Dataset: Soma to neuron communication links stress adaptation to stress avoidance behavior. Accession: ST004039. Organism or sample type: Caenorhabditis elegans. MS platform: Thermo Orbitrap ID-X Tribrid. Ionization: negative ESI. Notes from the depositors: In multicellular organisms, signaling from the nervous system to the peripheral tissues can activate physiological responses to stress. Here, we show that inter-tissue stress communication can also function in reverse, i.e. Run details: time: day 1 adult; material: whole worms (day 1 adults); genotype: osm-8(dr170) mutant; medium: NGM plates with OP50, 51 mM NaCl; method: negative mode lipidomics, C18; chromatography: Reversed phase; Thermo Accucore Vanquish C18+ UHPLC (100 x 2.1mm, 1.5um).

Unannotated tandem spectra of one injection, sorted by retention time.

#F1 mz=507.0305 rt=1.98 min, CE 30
strong (>30%): 284.9740
medium (5-30%): 56.0153 61.9883 158.9736 273.8210 281.1999 281.2490

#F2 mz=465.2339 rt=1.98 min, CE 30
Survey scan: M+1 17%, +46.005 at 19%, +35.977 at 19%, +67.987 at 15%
strong (>30%): 59.0137 61.9883 145.0518 281.1011 381.7173

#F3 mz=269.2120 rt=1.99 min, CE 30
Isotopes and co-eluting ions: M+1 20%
strong (>30%): 269.2129
weak (<5%): 72.9932

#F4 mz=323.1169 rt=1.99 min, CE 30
strong (>30%): 149.1369 150.9895 157.0606 227.2619 258.0096 302.0370

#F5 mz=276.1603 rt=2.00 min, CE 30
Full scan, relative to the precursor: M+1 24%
strong (>30%): 276.1607
medium (5-30%): 53.2261 121.9818

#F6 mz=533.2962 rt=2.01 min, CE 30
strong (>30%): 61.9887 87.6546 112.9862 126.2509 141.3557 266.9928 302.4337

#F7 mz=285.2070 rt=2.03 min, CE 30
strong (>30%): 59.0139 285.2090
medium (5-30%): 87.0091 121.0296

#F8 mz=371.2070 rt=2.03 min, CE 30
strong (>30%): 59.0138 87.0090 101.8342 138.4987 371.2114

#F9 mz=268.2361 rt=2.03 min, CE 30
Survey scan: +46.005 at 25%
strong (>30%): 268.2362
medium (5-30%): 56.8728

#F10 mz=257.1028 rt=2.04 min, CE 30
strong (>30%): 59.0139 87.0086 107.0512 137.0607 155.0716 257.1054

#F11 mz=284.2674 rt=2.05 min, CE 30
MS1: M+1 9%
strong (>30%): 284.2674
medium (5-30%): 59.0137 87.0090 214.0630

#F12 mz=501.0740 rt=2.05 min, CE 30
strong (>30%): 59.0140 61.9884 87.0095 163.0342 175.1279 284.9753 303.2330 353.0379 485.0408 501.0745

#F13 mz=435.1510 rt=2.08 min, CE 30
strong (>30%): 435.1510
medium (5-30%): 59.0138 223.8491 351.0581 359.0107

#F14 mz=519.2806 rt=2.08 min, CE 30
strong (>30%): 59.0136 85.0290 167.3918 298.0301

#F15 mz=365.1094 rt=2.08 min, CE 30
strong (>30%): 53.0634 263.7402 349.9444 365.1105

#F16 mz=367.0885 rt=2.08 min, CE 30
strong (>30%): 367.0880
medium (5-30%): 206.9784 328.6828

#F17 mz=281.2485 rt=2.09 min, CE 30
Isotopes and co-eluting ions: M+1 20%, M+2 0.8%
strong (>30%): 281.2484
weak (<5%): 180.9924

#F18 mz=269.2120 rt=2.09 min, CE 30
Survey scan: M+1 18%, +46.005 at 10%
strong (>30%): 269.2129
medium (5-30%): 269.1043 269.1399 269.1771 269.2489

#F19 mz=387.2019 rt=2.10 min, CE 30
strong (>30%): 59.0139 87.0092 141.0173 387.2052
medium (5-30%): 73.0298

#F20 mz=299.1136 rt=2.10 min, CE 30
strong (>30%): 59.0138 217.0032
medium (5-30%): 143.0724 210.9613

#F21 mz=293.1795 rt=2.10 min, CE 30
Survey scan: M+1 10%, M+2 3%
strong (>30%): 293.1788
medium (5-30%): 96.9603
weak (<5%): 59.0138 144.1658 193.1605 233.1049

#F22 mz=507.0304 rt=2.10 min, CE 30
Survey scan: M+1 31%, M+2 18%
strong (>30%): 284.9741
medium (5-30%): 61.9883 87.0089 224.9135 281.2484 332.7206

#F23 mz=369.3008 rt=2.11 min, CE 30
strong (>30%): 59.0140 151.9708 177.0968 369.3058

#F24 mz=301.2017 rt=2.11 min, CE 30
strong (>30%): 59.0139 301.2019

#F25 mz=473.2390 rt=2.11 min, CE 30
strong (>30%): 59.0138
medium (5-30%): 71.0622 87.0086 183.2070

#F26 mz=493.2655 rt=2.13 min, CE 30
strong (>30%): 59.0139 61.9883 199.2036
medium (5-30%): 60.4577

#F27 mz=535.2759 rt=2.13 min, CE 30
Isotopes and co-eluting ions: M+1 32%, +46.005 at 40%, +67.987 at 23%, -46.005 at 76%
strong (>30%): 59.0138 61.9883 147.0076 293.0681

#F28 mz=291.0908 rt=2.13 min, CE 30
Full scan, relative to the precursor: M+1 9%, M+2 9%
strong (>30%): 291.0920
medium (5-30%): 59.0139 61.9887 66.9924 87.0084 141.9246

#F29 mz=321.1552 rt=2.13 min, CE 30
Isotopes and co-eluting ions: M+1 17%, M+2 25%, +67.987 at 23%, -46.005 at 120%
strong (>30%): 59.0140

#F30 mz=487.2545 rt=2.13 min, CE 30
strong (>30%): 53.9632 59.0140 155.8993 169.8342 197.9590
